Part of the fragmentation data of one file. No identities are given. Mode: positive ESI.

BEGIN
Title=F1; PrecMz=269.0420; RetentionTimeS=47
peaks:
163.0389;100, 79.0217;56, 194.9998;50, 176.9893;37, 237.0092;20, 98.9755;13,
145.0287;9, 116.9859;7, 135.0441;6, 164.0421;6, 92.0295;5, 261.0068;5,
239.0405;4, 146.9457;4, 196.0027;3, 117.0334;3
END

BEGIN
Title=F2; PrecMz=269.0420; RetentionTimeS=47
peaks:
163.0389;100, 79.0217;55, 194.9998;43, 176.9891;32, 237.0093;18, 98.9756;17,
92.0284;14, 146.9460;11, 164.0421;8
END

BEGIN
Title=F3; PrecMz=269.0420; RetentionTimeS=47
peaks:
163.0390;100, 79.0217;69, 194.9996;55, 176.9887;32, 98.9757;22, 237.0094;21,
135.0442;21
END

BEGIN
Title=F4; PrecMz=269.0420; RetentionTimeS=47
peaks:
79.0217;100, 163.0394;99, 195.0002;52, 92.0272;41, 176.9895;40
END

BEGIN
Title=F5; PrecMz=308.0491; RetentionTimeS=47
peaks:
269.0421;100, 308.0491;33, 270.0401;11, 271.0388;4
END

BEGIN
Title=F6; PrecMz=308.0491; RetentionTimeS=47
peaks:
163.0390;100, 79.0217;54, 194.9996;48, 176.9892;37, 237.0097;22, 239.0407;21,
98.9756;13, 116.9858;12, 135.0440;11, 230.0350;10, 92.0264;10, 164.0420;9,
279.0182;8, 145.0284;8
END

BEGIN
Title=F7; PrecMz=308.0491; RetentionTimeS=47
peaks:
163.0389;100, 79.0218;62, 176.9889;42, 194.9996;41, 239.0398;33, 237.0099;30,
230.0353;22, 92.0303;16, 269.0409;12, 98.9755;11, 164.0420;10
END

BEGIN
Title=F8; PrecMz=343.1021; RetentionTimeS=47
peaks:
343.1021;100
END

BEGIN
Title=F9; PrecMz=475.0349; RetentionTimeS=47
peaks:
269.0421;100, 308.0491;33, 475.0349;26, 365.0842;24, 325.0917;21, 360.1287;21,
410.0499;15, 270.0401;11, 465.0795;6, 366.0872;4, 271.0388;4, 326.0952;4,
309.0477;3
END

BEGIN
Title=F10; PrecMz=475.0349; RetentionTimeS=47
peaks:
192.9618;100, 92.0275;42, 354.9938;33, 210.9730;30, 150.9510;22, 415.0138;19
END

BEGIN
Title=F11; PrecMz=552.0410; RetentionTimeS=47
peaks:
163.0387;100, 396.0139;91, 275.9708;85, 191.9539;42
END

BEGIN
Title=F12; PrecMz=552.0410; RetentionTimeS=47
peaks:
396.0135;100, 275.9709;85, 163.0394;74
END

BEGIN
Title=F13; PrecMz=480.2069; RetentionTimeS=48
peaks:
480.2070;100, 290.0742;59
END

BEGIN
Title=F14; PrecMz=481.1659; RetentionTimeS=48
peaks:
481.1660;100
END

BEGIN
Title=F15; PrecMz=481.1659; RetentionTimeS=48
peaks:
85.0289;100, 145.0498;62, 92.0276;42, 97.0283;35, 140.0345;30
END

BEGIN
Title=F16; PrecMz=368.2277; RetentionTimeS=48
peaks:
368.2277;100, 333.1905;13
END

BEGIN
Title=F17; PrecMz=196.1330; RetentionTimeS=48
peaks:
196.1330;100
END

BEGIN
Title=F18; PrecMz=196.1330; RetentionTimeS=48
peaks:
116.0051;100, 146.0069;44, 196.1331;36, 125.0105;18, 106.9999;16, 137.0016;14,
136.1121;8, 86.0038;3, 97.9946;3, 95.0090;3
END

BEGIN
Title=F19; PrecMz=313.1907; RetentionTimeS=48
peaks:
313.1907;100
END

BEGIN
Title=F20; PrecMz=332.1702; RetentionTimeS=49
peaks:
332.1702;100
END

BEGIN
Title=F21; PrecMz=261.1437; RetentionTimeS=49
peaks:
261.1437;100
END

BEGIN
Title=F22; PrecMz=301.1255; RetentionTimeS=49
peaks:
301.1255;100, 237.0632;56, 198.0559;42, 238.0709;25
END

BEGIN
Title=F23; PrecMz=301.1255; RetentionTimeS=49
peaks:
223.9435;100, 62.0191;65, 241.9540;26, 301.1257;18, 61.0113;15, 179.9539;14,
151.9591;9, 222.9095;8, 161.9429;8, 71.9297;6, 180.9842;4, 72.9377;4,
90.9479;4, 134.9200;4, 55.9350;3, 196.9565;3, 79.0216;3, 105.9174;3,
223.9104;3, 162.9733;3, 92.0289;3, 178.9456;2
END

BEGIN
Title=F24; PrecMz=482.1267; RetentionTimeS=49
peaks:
273.0916;100, 482.1269;68, 274.0904;15
END

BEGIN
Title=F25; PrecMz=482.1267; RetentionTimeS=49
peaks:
404.1113;100, 482.1257;98, 191.9537;63, 135.1171;52
END

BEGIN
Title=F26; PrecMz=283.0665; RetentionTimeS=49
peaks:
283.0667;100
END

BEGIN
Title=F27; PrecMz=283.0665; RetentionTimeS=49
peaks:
244.0599;100, 253.0656;57, 244.5624;20
END

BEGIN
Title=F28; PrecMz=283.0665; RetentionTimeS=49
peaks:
244.0593;100, 253.0651;42, 92.0276;22, 170.0334;22
END

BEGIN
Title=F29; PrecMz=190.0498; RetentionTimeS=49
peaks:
190.0498;100
END

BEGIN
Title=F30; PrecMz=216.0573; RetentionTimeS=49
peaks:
190.0498;100, 216.0573;41, 191.0530;9
END

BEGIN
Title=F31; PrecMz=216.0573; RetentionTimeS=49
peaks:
79.0217;100, 116.0053;55, 176.9893;37, 150.9513;36, 195.0004;30, 57.0706;29,
98.9756;28, 92.0270;25
END

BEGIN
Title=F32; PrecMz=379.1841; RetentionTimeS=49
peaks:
176.0088;100, 256.9599;49, 301.9577;47, 179.0172;32, 319.0016;28, 240.9875;28,
273.9626;25, 183.9949;21, 177.0064;19, 219.0102;7, 184.9942;7, 228.9652;7,
191.9776;7, 221.0058;6, 275.9582;6, 258.9561;5, 247.0050;5, 302.9599;5,
297.9634;4, 223.9436;4, 257.9620;4, 303.9527;4, 320.9970;4, 178.0049;4,
245.9678;3, 185.9928;3, 299.9625;3, 334.9741;3, 269.9683;3, 254.9647;3,
308.1706;3, 181.0129;3, 219.9727;3, 335.9920;3, 242.9833;3, 320.0043;2
END

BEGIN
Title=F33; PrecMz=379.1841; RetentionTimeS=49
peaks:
70.0658;100, 112.0870;53, 379.1828;16
END

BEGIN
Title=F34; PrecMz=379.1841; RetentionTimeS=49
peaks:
70.0657;100, 112.0869;62, 92.0302;23, 379.1838;19, 92.0244;16
END

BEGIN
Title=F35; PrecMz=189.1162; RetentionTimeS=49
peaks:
150.1095;100, 159.0678;7, 79.0216;3
END

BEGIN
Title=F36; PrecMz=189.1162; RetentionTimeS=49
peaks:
150.1095;100, 159.0679;6, 79.0216;4, 172.0756;2
END

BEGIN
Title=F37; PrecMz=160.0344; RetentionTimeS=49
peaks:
160.0342;100
END

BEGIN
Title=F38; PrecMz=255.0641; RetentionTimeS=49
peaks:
190.0498;100, 216.0573;41, 255.0641;39, 191.0530;9
END

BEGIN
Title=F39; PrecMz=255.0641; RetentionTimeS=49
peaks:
194.9612;100, 148.9558;58, 186.0558;55, 79.0216;53, 132.9605;52, 150.9713;46,
176.9504;45, 177.0500;38, 166.9659;28, 98.9756;20, 194.9998;19, 176.9895;17,
57.0706;12
END

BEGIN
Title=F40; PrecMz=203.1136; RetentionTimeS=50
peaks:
164.1069;100, 203.1136;17, 165.1099;3, 189.0782;2
END
